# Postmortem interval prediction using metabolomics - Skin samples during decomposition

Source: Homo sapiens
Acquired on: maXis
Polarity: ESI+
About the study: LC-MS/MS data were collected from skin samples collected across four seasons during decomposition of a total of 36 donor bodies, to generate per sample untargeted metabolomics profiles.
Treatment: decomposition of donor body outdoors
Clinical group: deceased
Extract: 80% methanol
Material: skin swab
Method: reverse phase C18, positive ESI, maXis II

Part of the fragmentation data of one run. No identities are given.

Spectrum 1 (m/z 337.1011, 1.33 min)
205.090 10
265.214 8
318.906 8
337.097 100

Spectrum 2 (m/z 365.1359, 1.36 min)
104.991 13
205.106 10
233.051 5
245.075 11
365.141 100

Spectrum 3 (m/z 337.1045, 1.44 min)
125.120 4
337.106 100

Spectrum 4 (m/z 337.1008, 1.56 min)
272.231 7
337.104 100

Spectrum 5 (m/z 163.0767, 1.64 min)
91.058 73
105.041 100
138.107 10

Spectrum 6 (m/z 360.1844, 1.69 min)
105.036 18
159.085 14
163.071 100
164.070 23
181.078 18
235.062 12
342.208 9
354.142 15

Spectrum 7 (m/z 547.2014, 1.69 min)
163.064 12
233.076 18
337.048 10
337.104 100
338.084 8
339.106 8
349.164 10
365.136 10
369.134 11
407.058 8
428.441 3
529.341 10

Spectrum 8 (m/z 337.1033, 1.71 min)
335.297 8
337.105 100

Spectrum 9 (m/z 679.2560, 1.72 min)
295.083 5
337.062 11
337.105 37
338.107 5
364.971 8
365.101 35
365.137 100
366.121 14
366.143 18
367.146 10
367.300 6
368.166 6
443.030 2
550.099 3
591.132 6

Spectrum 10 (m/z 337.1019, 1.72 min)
176.109 10
337.104 100

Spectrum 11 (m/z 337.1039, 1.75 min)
332.431 2
337.100 100

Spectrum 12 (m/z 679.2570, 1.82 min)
163.077 6
249.071 5
337.103 47
338.053 5
338.108 18
343.157 7
365.037 5
365.138 100
366.073 2
366.128 19
366.395 5
367.112 7
614.157 9

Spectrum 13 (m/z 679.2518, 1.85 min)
163.006 5
243.094 5
255.120 5
322.238 5
335.164 2
337.106 49
338.026 2
338.098 12
339.058 5
339.122 3
352.158 7
365.003 8
365.050 5
365.073 6
365.137 100
365.948 6
366.056 4
366.084 8
366.120 17
366.155 11
366.203 5
367.107 6
367.138 7
399.173 4
422.791 5

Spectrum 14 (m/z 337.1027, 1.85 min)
127.025 7
175.097 7
177.105 6
295.856 6
337.103 100

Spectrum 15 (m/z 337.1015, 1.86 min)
237.190 3
335.180 5
337.097 100

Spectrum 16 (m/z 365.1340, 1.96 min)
167.055 96
167.072 83
182.117 100
241.080 71

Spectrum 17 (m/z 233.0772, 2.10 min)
118.033 14
179.100 8
196.992 7
197.085 8
197.111 6
217.193 13
233.077 100

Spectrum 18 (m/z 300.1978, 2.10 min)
133.089 42
159.105 14
177.104 19
188.089 19
205.076 21
227.136 15
237.158 9
281.148 41
283.083 17
283.138 10
283.177 100
284.178 31

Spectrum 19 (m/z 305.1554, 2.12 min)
137.031 85
137.057 100
138.063 55
274.801 18
303.141 68

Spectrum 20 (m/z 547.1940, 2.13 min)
207.052 7
219.100 11
220.104 6
226.103 7
233.080 16
249.120 10
261.143 2
269.056 6
269.073 10
283.110 6
296.041 7
298.071 7
317.061 3
337.050 11
337.106 100
338.051 5
338.104 14
338.148 2
338.742 2
339.089 5
365.120 7
367.075 5
383.146 9
527.183 4
529.090 7

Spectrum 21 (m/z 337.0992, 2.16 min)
168.106 4
229.074 3
296.999 2
303.139 1
307.819 3
312.807 4
318.204 3
319.081 3
323.864 6
337.104 100

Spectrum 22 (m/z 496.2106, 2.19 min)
133.051 18
139.040 9
153.050 14
154.055 10
170.056 18
182.061 9
185.029 14
185.083 100
185.131 8
186.032 5
186.093 19
202.075 11
204.064 10
210.094 12
227.082 14
227.948 8
228.064 4
244.999 8
251.108 13
260.075 19
299.086 8
311.172 7
312.149 3
317.061 7
337.095 16
347.134 10
348.144 13
428.075 10
461.113 6

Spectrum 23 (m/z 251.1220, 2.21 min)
122.046 74
192.090 26
200.971 45
216.130 100

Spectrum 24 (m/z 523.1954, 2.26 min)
149.052 10
157.036 11
162.053 11
167.094 7
175.074 9
180.083 3
194.996 10
197.083 11
210.080 13
211.082 11
232.108 9
248.063 6
251.127 7
255.053 9
291.995 5
295.133 6
295.172 13
311.093 4
336.973 12
337.101 100
338.098 29
363.051 6
366.145 13
375.016 7
454.255 10
521.114 4

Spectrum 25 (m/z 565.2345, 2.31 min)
121.057 5
212.047 5
220.152 6
250.115 3
251.011 3
251.122 100
252.131 10
253.097 2
253.132 5
303.091 9
307.148 6
309.123 3
319.091 6
323.119 5
337.097 11
365.141 5
367.086 5
384.135 5
425.110 3
435.132 3

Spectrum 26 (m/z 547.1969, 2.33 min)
186.089 7
195.103 10
231.081 4
233.080 18
234.080 5
239.117 11
241.932 7
243.053 7
262.107 8
267.018 12
285.133 8
309.143 2
317.119 6
333.134 6
337.035 10
337.100 100
338.006 4
338.107 14
339.093 6
347.070 6
369.147 7
451.126 10
494.115 7
497.175 5
511.119 5
519.130 10

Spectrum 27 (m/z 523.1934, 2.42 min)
143.059 9
145.041 10
167.057 8
181.051 3
191.044 11
199.091 5
223.094 5
247.918 7
248.270 3
253.115 15
257.047 8
280.037 13
281.130 9
293.262 4
294.144 7
297.132 10
317.938 3
332.191 8
336.056 9
337.104 100
337.165 3
338.066 7
338.107 18
379.027 7
389.133 6
411.099 3
451.138 7

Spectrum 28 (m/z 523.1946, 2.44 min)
153.013 17
173.020 23
181.048 43
191.064 19
195.053 21
219.073 14
247.088 19
261.116 16
265.099 11
281.065 28
283.108 18
283.141 22
284.198 5
305.136 32
308.134 19
314.143 20
337.110 100
338.100 44
340.067 23
350.070 14
381.107 8
405.148 16
413.203 11
432.990 13
451.166 20
453.123 14
503.237 19
506.296 14

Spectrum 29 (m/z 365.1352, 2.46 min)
162.058 70
180.029 70
194.016 48
226.034 49
247.089 100
253.131 68
311.164 75
339.204 54
346.158 52
347.172 46
348.164 71

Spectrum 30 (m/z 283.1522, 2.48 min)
95.071 54
123.100 69
135.119 69
140.112 100
150.045 69
154.045 19
163.082 91
164.110 46
167.107 85
176.115 45
179.094 51
180.046 69
181.154 78
187.046 68
199.174 47
204.064 47
210.088 54
226.106 55
237.092 59
247.240 51
248.097 72
257.062 67
265.093 69
265.135 96
266.164 54
268.786 18
281.138 69

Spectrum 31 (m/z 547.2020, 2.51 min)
113.039 9
160.992 9
163.077 7
181.050 6
195.110 5
227.076 5
233.079 18
284.160 7
293.111 8
297.096 7
315.124 4
329.149 5
333.205 4
335.202 6
337.005 3
337.103 100
337.164 7
338.094 27
339.114 11
339.420 3
342.238 3
365.146 8
367.119 5
387.095 9
447.162 7
485.075 6
493.069 5
503.242 5
529.048 3
545.227 7

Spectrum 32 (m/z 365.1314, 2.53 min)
162.065 9
163.077 7
166.095 8
167.033 14
189.086 8
195.095 6
207.018 9
207.045 11
216.098 4
221.078 11
238.086 7
247.162 3
260.088 5
286.095 6
319.116 10
329.111 4
347.112 4
347.210 7
348.204 7
361.654 5
365.131 100

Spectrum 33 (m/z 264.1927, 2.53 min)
173.054 8
177.058 9
201.132 12
227.064 8
227.131 11
228.131 6
229.098 12
245.108 7
246.119 10
246.149 10
246.177 15
247.186 4
247.250 15
262.110 7
264.193 100

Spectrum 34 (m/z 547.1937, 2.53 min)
161.065 9
171.087 10
193.038 6
199.101 10
207.076 2
215.131 13
233.079 12
235.134 9
236.080 13
242.159 6
253.013 7
255.097 10
279.183 12
307.116 6
337.024 9
337.102 100
338.091 32
339.127 19
364.103 5
365.160 14
368.109 9
383.122 6
429.068 13
457.259 9
469.169 8
513.244 7
527.151 2

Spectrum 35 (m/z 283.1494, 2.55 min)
135.075 22
141.162 22
159.082 21
167.141 14
171.142 22
189.083 15
195.178 24
201.128 18
206.046 11
207.103 18
209.155 18
223.130 9
238.969 11
247.235 17
265.141 14
265.197 16
267.119 11
278.039 9
283.153 100

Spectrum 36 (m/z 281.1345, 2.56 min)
143.101 49
149.135 42
153.098 43
171.144 47
209.193 47
247.144 43
264.135 23
265.142 60
279.091 32
281.138 100

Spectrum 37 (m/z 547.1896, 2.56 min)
163.071 8
169.054 8
215.120 5
227.084 6
233.028 6
233.082 14
235.148 7
239.133 5
241.073 11
246.038 8
283.059 7
290.138 8
295.073 7
300.690 6
301.745 5
319.123 6
323.106 8
323.142 10
334.101 6
337.014 7
337.100 100
337.170 6
338.108 6
339.108 5
339.967 7
340.182 8
365.061 8
367.182 5
370.209 5
389.058 7
390.997 8
403.143 11
413.224 6
435.043 5
544.316 5
545.330 5

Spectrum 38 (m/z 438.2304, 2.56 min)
138.964 37
143.026 100
143.104 51
166.086 57
181.087 37
193.081 63
197.096 59
202.045 33
237.054 51
254.158 66
255.131 70
257.075 48
263.130 59
264.078 51
268.085 75
280.168 44
303.031 56
337.204 49
360.150 37
381.311 29
436.014 20
436.104 65

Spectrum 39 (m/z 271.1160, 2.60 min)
139.080 100
155.105 28
170.001 68
177.052 70
229.201 50
234.090 68
253.100 90

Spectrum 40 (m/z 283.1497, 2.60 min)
111.083 50
121.026 18
137.133 36
139.085 38
142.876 12
171.131 21
177.099 27
181.117 50
183.062 49
201.131 48
223.139 64
229.098 26
231.094 27
239.106 32
247.114 28
247.127 31
247.211 40
263.212 49
264.176 43
265.129 77
265.245 28
267.236 41
281.144 100
